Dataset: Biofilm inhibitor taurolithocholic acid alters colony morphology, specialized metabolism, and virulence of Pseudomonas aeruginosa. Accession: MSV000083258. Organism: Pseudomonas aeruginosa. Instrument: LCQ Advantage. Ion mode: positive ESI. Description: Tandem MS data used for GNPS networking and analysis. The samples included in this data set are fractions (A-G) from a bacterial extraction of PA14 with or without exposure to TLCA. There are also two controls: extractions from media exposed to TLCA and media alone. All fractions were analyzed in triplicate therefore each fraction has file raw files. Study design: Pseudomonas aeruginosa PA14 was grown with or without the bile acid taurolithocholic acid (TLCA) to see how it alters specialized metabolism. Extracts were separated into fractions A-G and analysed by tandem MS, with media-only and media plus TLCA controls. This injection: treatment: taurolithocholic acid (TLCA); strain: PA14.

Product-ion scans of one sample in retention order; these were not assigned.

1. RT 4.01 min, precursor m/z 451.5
- LARGE: 333.1	353.4	355.1	382.4	387.4	393.1	396.2	401.6	402.2	423.2	424.2	430.1	431.2	433.1	436.4	439.2	440.0	445.6
- SMALL: 320.6	334.1	378.9	432.1

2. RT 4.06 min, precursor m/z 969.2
- LARGE: 314.7	559.1	768.1	791.9	800.4	827.1	852.4	886.3	887.0	887.6	891.6	910.0	920.3	939.0	944.0	951.2	965.1
- SMALL: 372.5	409.7	441.9	877.7	919.2

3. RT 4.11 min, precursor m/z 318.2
- LARGE: 244.0	254.9	263.5	286.1	309.7
- SMALL: 128.9	130.0	181.1	227.1	227.8	240.2	245.0	250.7	264.1	282.7	286.7	291.3	295.6	299.9	300.5	301.2

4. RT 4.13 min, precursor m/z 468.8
- LARGE: 387.1	401.0	401.9	410.7	411.4	419.8	425.9	433.5	438.9	441.8	451.0	462.8
- SMALL: 197.0	220.9	227.9	245.1	322.9	338.4	367.8	383.6	422.0	442.9

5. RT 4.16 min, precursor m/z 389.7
- LARGE: 168.9	197.0	211.0	241.0	298.5	316.1	324.2	333.2	334.0	354.0	369.3	372.1	380.3
- SMALL: 235.8	254.0	258.9	283.2	309.9	327.1	339.9	361.6	381.2

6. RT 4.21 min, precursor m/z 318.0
- LARGE: 244.0	254.9	263.6	286.2
- SMALL: 128.9	180.9	226.1	244.9	250.8	264.2	277.1	282.8	300.6	308.2	309.0	309.8

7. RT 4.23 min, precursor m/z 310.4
- LARGE: 103.7	128.9	170.7	180.8	198.8	200.8	226.0	228.9	243.8	244.7	246.9	286.1	287.0	291.3	292.9	300.5	301.9
- SMALL: 227.1	228.3	238.5	263.3	264.4

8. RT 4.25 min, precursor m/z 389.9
- LARGE: 196.8	210.7	324.0	333.3	373.0	380.8
- SMALL: 168.9	245.4	263.4	274.1	310.0	310.8	337.1	339.0	340.2	343.8	347.9	359.8	366.5	368.8	372.0	379.8

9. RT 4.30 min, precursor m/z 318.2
- LARGE: 244.1	254.9	263.7	286.2	300.8
- SMALL: 147.0	180.9	226.0	245.1	250.7	277.2	282.7	283.8	308.8	309.7

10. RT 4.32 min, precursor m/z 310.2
- LARGE: 103.8	146.9	185.8	244.5	254.6	286.2	301.7
- SMALL: 104.9	116.0	129.0	181.0	201.0	211.8	226.4	228.6	229.5	235.8	264.0	277.7	295.4	300.1	310.2

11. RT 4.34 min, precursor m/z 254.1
- LARGE: 194.0	195.0	237.0
- SMALL: 212.0	254.0

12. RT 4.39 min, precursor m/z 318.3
- LARGE: 244.1	254.9	263.5	283.0	286.1	286.8
- SMALL: 128.9	181.0	225.9	244.9	250.6	255.8	264.3	277.3	300.7	308.9	309.6	310.3
